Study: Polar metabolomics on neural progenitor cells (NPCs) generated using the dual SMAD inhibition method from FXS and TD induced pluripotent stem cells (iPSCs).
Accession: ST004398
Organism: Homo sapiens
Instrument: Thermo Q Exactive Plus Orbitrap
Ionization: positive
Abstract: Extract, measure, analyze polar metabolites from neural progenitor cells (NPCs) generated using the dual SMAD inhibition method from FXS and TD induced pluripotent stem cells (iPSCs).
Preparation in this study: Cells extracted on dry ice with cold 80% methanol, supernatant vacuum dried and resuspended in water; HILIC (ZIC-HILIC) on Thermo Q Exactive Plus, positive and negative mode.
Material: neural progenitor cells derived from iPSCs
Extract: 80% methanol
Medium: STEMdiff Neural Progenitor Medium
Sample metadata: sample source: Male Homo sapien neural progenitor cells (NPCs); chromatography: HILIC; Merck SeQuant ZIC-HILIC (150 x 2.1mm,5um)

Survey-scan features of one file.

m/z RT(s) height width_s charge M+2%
94.066 287 9.4e4 51 - -
93.070 287 8.2e4 13 - -
145.084 287 8.1e4 11 - -
175.119 287 7.8e4 50 - -
156.065 287 7.6e4 24 - -
328.139 287 7.5e4 23 - -
187.108 287 6.1e4 24 - -
217.118 287 6.0e4 14 - -
416.373 287 5.6e4 36 - -
223.173 287 5.3e4 19 - -
140.082 288 5.9e5 169 - -
149.060 288 5.6e5 14 - -
131.049 288 4.9e5 13 1 -
250.051 288 4.7e5 23 - -
146.118 288 4.6e5 14 - -
88.113 288 4.3e5 54 - -
245.136 288 3.5e5 16 - -
155.154 288 3.4e5 7 - -
87.100 288 3.2e5 6 - -
284.206 288 2.9e5 6 - -
149.082 288 2.5e5 145 - -
387.195 288 2.4e5 13 - -
289.162 288 1.7e5 11 - -
188.093 288 1.4e5 21 - -
162.103 288 1.2e5 28 - -
305.157 288 1.2e5 13 - -
191.093 288 1.1e5 134 - -
124.039 288 9.9e4 60 - -
217.105 288 9.1e4 14 - -
192.102 288 9.1e4 31 - -
165.113 288 9.1e4 39 - -
209.069 288 8.8e4 27 - -
368.425 288 8.0e4 41 - -
383.217 288 7.6e4 37 - -
135.081 288 7.4e4 9 - -
136.112 288 7.0e4 37 - -
147.113 288 6.9e4 46 - -
153.066 288 6.5e4 14 - -
113.091 288 6.4e4 31 - -
141.139 288 6.3e4 21 - -
218.103 288 6.3e4 31 - -
285.094 288 6.2e4 37 - -
168.065 288 6.2e4 27 - -
216.124 288 6.0e4 14 - -
184.073 288 6.0e4 14 - -
352.248 288 4.9e4 34 - -
107.049 290 6.3e5 19 - -
215.154 290 5.5e5 7 - -
113.071 290 5.1e5 178 - -
91.055 290 3.5e5 16 - -
241.154 290 3.2e5 23 - -
190.086 290 3.1e5 14 - -
193.095 290 2.8e5 16 - -
197.165 290 2.2e5 7 - -
167.083 290 2.0e5 13 - -
193.122 290 2.0e5 179 - -
163.133 290 2.0e5 189 - -
207.113 290 1.8e5 14 - -
397.111 290 1.5e5 13 - -
387.271 290 1.4e5 16 - -
164.082 290 1.4e5 78 - -
215.139 290 1.2e5 35 - -
180.138 290 1.1e5 36 - -
243.185 290 1.1e5 6 - -
244.063 290 1.1e5 14 - -
121.078 290 1.1e5 14 - -
96.056 290 9.9e4 48 - -
168.069 290 8.8e4 9 - -
226.024 290 8.3e4 16 - -
284.294 290 8.3e4 64 - -
228.196 290 7.5e4 54 - -
408.272 290 6.5e4 43 - -
787.602 290 6.4e4 13 - -
187.144 290 6.1e4 10 - -
167.131 290 5.6e4 11 - -
170.129 290 5.6e4 10 - -
165.051 290 5.6e4 9 - -
404.218 290 5.4e4 9 - -
125.060 290 5.1e4 19 - -
144.081 291 4.8e5 13 - -
250.042 291 1.4e5 21 - -
261.121 291 1.1e5 43 - -
105.070 291 9.8e4 21 - -
73.085 291 9.2e4 48 - -
203.103 291 8.0e4 16 - -
270.109 291 7.5e4 14 - -
201.123 291 7.1e4 39 - -
130.123 291 6.0e4 23 - -
150.027 291 5.4e4 14 - -
122.060 291 5.1e4 34 - -
212.128 291 5.0e4 10 - -
294.154 293 5.5e5 20 1 -
276.144 293 1.8e5 20 - -
400.244 293 8.8e4 57 - -
206.067 293 7.7e4 58 - -
232.075 293 7.4e4 34 - -
174.076 293 6.6e4 33 - -
255.145 293 6.5e4 13 - -
126.091 293 6.2e4 44 - -
166.109 293 5.9e4 11 - -
329.181 293 5.1e4 16 - -
280.162 294 7.9e4 53 - -
195.088 296 2.0e5 186 - -
208.064 296 8.8e4 23 - -
124.041 297 6.8e4 54 - -
399.236 297 4.1e4 19 - -
189.073 298 3.1e5 14 - -
98.097 298 1.1e5 72 - -
448.290 298 6.8e4 40 - -
160.116 298 6.8e4 31 - -
150.077 298 4.5e4 19 - -
195.138 298 4.1e4 16 - -
143.081 300 4.3e5 23 - -
139.098 300 2.5e5 14 - -
330.059 300 7.6e4 17 - -
159.028 300 6.7e4 7 - -
269.211 300 5.7e4 23 - -
180.113 300 4.7e4 26 - -
275.175 300 4.4e4 11 - -
197.153 300 4.3e4 13 - -
137.046 301 6.2e5 16 - -
120.066 301 3.5e5 20 - -
144.065 301 3.5e5 24 - -
141.066 301 1.2e5 41 - -
290.134 301 6.0e4 14 - -
253.121 301 5.9e4 10 - -
173.082 301 5.1e4 34 - -
256.263 301 4.8e4 11 - -
70.066 301 4.5e4 17 - -
146.154 301 4.2e4 9 - -
152.107 301 3.6e4 14 - -
144.927 303 1.4e5 21 - -
201.052 303 8.1e4 17 - -
74.080 303 5.7e4 10 - -
135.080 303 5.2e4 9 - -
629.377 303 4.2e4 10 - -
186.149 303 3.9e4 9 - -
206.040 304 1.5e5 16 - -
183.088 304 4.7e4 11 - -
98.985 304 4.7e4 10 - -
151.098 306 1.8e5 36 - -
102.055 306 1.6e5 44 - -
216.123 306 5.1e4 19 - -
322.910 306 5.0e4 16 - -
185.092 306 5.0e4 9 - -
128.954 307 5.3e5 21 - -
113.108 307 4.0e5 114 - -
164.037 307 2.5e5 16 - -
100.022 307 7.7e4 14 - -
178.097 307 6.3e4 36 - -
142.948 307 6.2e4 31 - -
488.394 307 5.9e4 37 - -
122.006 307 5.2e4 10 - -
226.180 307 5.1e4 26 - -
231.097 307 4.4e4 14 - -
164.067 308 3.5e5 64 - -
139.018 308 1.6e5 30 - -
141.051 308 1.0e5 33 - -
185.111 308 4.5e4 14 - -
170.129 308 4.1e4 10 - -
209.103 308 3.9e4 10 - -
129.102 310 4.7e5 16 - -
126.066 310 3.7e5 175 - -
146.027 310 2.5e5 17 - -
262.165 310 2.5e5 19 - -
284.197 310 1.5e5 43 - -
203.102 310 1.1e5 17 - -
192.024 310 7.7e4 11 - -
186.076 310 7.0e4 21 - -
193.064 310 6.8e4 19 - -
258.108 310 5.6e4 11 - -
284.170 310 4.6e4 17 - -
115.059 310 4.2e4 11 - -
185.117 310 4.0e4 10 - -
215.154 311 6.2e5 6 - -
339.264 311 1.2e5 41 - -
243.185 311 1.1e5 13 - -
148.060 311 1.0e5 19 - -
260.124 311 7.1e4 10 - -
239.128 311 6.9e4 21 - -
133.098 311 6.8e4 21 - -
222.149 311 4.8e4 14 - -
176.143 311 4.7e4 24 - -
122.081 313 3.7e5 61 - -
105.045 313 6.1e4 33 - -
132.089 314 1.3e5 14 - -
217.154 314 1.1e5 14 - -
235.090 314 9.8e4 14 - -
329.142 314 8.6e4 7 - -
212.084 314 7.6e4 26 - -
236.149 314 5.7e4 27 - -
215.139 314 4.9e4 9 - -
216.058 316 1.4e5 14 - -
162.022 316 1.1e5 13 - -
326.192 316 9.1e4 9 - -
173.165 316 6.2e4 39 - -
277.151 316 5.7e4 10 - -
203.223 316 5.2e4 23 - -
234.056 316 5.2e4 11 - -
117.139 316 4.4e4 6 - -
176.066 317 5.3e5 11 - -
89.108 317 4.7e5 47 - -
172.116 317 3.0e5 260 - -
173.128 317 2.4e5 14 - -
157.133 317 1.1e5 23 - -
370.233 317 9.8e4 11 - -
112.076 317 8.8e4 30 - -
348.174 317 7.3e4 7 - -
353.208 317 7.3e4 16 - -
221.092 317 6.4e4 11 - -
209.154 317 6.0e4 26 - -
187.108 317 5.2e4 16 - -
253.129 317 4.6e4 13 - -
186.112 317 4.4e4 7 - -
235.074 318 5.5e5 17 - -
158.081 318 1.8e5 14 - -
213.123 318 1.6e5 30 - -
208.100 318 1.3e5 20 - -
236.124 318 1.2e5 14 - -
210.079 318 1.1e5 13 - -
253.085 318 9.4e4 20 - -
150.066 318 8.6e4 40 - -
146.165 318 8.2e4 47 - -
111.044 318 5.0e4 16 - -
169.122 318 4.6e4 14 - -
84.045 320 4.4e5 56 - -
428.275 320 6.5e4 29 - -
132.116 320 6.1e4 10 - -
236.073 320 5.6e4 46 - -
167.081 320 5.3e4 10 - -
140.082 321 4.8e5 134 - -
178.108 321 1.1e5 41 - -
312.111 321 1.1e5 6 - -
118.123 321 7.7e4 21 - -
601.334 321 6.4e4 23 - -
198.077 323 4.3e5 7 - -
190.107 323 2.6e5 184 - -
264.155 323 2.5e5 8 - -
242.175 323 2.0e5 65 - -
299.043 323 1.7e5 6 - -
198.095 324 6.4e5 11 - -
263.083 324 5.4e5 8 - -
302.114 324 4.7e5 14 - -
479.178 324 2.8e5 6 - -
179.064 324 2.4e5 194 - -
201.087 324 2.4e5 8 - -
168.077 324 2.3e5 14 - -
472.176 324 2.0e5 6 - -
76.076 324 1.7e5 13 - -
514.751 324 1.2e5 23 - -
84.045 326 6.7e5 38 - -
184.060 326 5.9e5 11 - -
202.071 326 4.6e5 11 - -
759.267 326 3.7e5 6 - -
93.045 326 2.2e5 8 - -
126.055 326 1.4e5 74 - -
74.060 327 5.6e5 10 - -
753.255 327 3.6e5 10 - -
279.059 327 3.2e5 14 - -
144.102 327 2.2e5 10 - -
85.029 328 4.4e5 15 - -
740.284 328 3.5e5 6 - -
239.057 330 6.2e5 21 - -
81.920 330 2.0e5 7 - -
239.159 331 5.2e5 21 - -
239.062 331 4.7e5 11 - -
84.081 331 2.0e5 40 - -
221.095 333 4.4e5 14 - -
157.080 333 3.1e5 11 - -
174.149 334 6.6e5 13 - -
79.477 334 4.8e5 8 - -
106.087 334 2.6e5 18 - -
119.300 335 5.7e5 15 - -
113.107 335 4.6e5 6 - -
132.105 335 3.5e5 15 - -
472.178 335 2.9e5 10 - -
81.976 337 2.3e5 10 - -
718.302 338 4.3e5 15 - -
151.097 338 2.4e5 65 - -
326.174 338 2.1e5 25 - -
242.098 340 5.1e5 18 - -
727.287 340 3.1e5 21 - -
74.061 341 6.5e5 14 - -
286.159 341 4.7e5 27 - -
488.189 341 3.1e5 8 - -
978.382 341 2.3e5 10 - -
170.096 341 1.9e5 64 - -
238.991 342 3.8e5 13 - -
297.158 342 3.7e5 7 - -
726.287 342 3.7e5 8 2 -
607.739 342 3.6e5 11 2 -
163.133 342 2.4e5 13 - -
81.919 342 1.9e5 11 - -
753.254 344 3.6e5 14 - -
131.162 344 3.3e5 70 - -
131.053 344 1.2e5 14 - -
372.318 345 3.0e5 149 - -
328.209 345 3.0e5 17 - -
100.051 345 3.0e5 57 - -
332.331 345 2.8e5 8 - -
194.084 345 2.6e5 92 - -
166.097 345 1.5e5 107 - -
81.920 347 2.7e5 7 - -
280.138 347 2.5e5 11 - -
119.085 347 1.8e5 6 - -
118.065 347 1.2e5 54 - -
168.077 347 9.4e4 47 - -
759.266 348 4.3e5 7 - -
172.060 349 6.4e5 13 - -
102.055 349 3.1e5 21 - -
171.076 349 2.2e5 13 - -
129.066 349 2.2e5 27 - -
301.170 349 1.7e5 14 - -
710.274 349 1.5e5 10 - -
391.284 349 1.5e5 46 - -
349.697 349 1.3e5 10 - -
165.077 349 1.2e5 41 - -
449.167 349 1.2e5 7 - -
176.037 351 6.6e5 13 - -
521.170 351 3.2e5 11 - -
220.118 351 1.8e5 27 - -
781.248 351 1.2e5 6 - -
172.169 351 1.0e5 50 - -
142.123 351 9.4e4 46 - -
177.113 351 8.9e4 48 - -
302.114 352 6.4e5 20 - -
472.175 352 2.4e5 21 - -
172.112 352 2.2e5 80 - -
149.074 352 1.4e5 7 - -
298.346 352 1.3e5 34 - -
150.102 352 1.0e5 47 - -
156.138 352 1.0e5 48 - -
186.112 352 5.6e4 30 - -
173.128 352 5.2e4 17 - -
211.069 354 3.5e5 10 - -
601.334 354 3.3e5 23 1 -
101.071 354 2.7e5 115 - -
543.150 354 1.6e5 13 - -
135.066 354 1.0e5 47 - -
101.035 354 8.6e4 44 - -
76.076 354 8.5e4 43 - -
225.196 354 5.8e4 10 - -
201.087 355 1.2e5 16 - -
488.394 355 5.0e4 7 - -
130.032 355 4.8e4 10 - -
152.107 355 4.1e4 13 - -
106.050 357 6.1e5 10 - -
123.067 357 1.4e5 48 - -
88.040 357 1.1e5 14 - -
315.272 357 9.9e4 41 - -
354.078 357 9.7e4 20 - -
430.110 357 7.0e4 13 - -
190.050 357 6.6e4 43 - -
628.374 357 5.9e4 40 - -
139.050 358 6.6e5 16 - -
227.064 358 1.8e5 16 - -
125.107 358 1.4e5 14 - -
471.206 358 7.4e4 23 - -
167.081 358 5.8e4 40 - -
452.104 358 5.4e4 9 - -
228.196 358 5.3e4 29 - -
124.044 358 4.5e4 23 - -
109.076 359 5.9e5 14 - -
240.180 359 4.7e5 6 - -
215.154 359 4.3e5 7 - -
85.076 359 4.0e5 9 - -
144.102 359 3.7e5 6 - -
169.133 359 2.8e5 6 - -
155.154 359 2.6e5 14 - -
205.082 359 2.4e5 17 - -
99.092 359 2.2e5 13 - -
157.079 359 2.1e5 10 - -
129.139 359 2.1e5 17 - -
175.098 359 2.1e5 46 - -
163.098 359 2.1e5 104 - -
299.043 359 2.1e5 23 - -
149.082 359 2.0e5 114 - -
115.087 359 1.9e5 107 - -
121.076 359 1.8e5 10 - -
120.081 359 1.8e5 67 - -
482.191 359 1.6e5 14 - -
126.103 359 1.5e5 6 - -
108.056 359 1.4e5 46 - -
202.108 359 1.2e5 44 - -
138.102 359 1.2e5 50 - -
223.154 359 1.1e5 14 - -
141.102 359 1.0e5 43 - -
137.071 359 9.5e4 44 - -
323.062 359 9.2e4 26 - -
137.107 359 8.8e4 27 - -
76.040 359 8.7e4 43 - -
168.113 359 8.6e4 43 - -
284.207 359 8.3e4 17 - -
162.103 359 8.1e4 14 - -
99.075 359 6.4e4 29 - -
114.128 359 6.2e4 19 - -
124.076 359 6.0e4 36 - -
230.175 359 4.7e4 20 - -
172.146 359 4.4e4 16 - -
127.087 361 4.2e5 117 - -
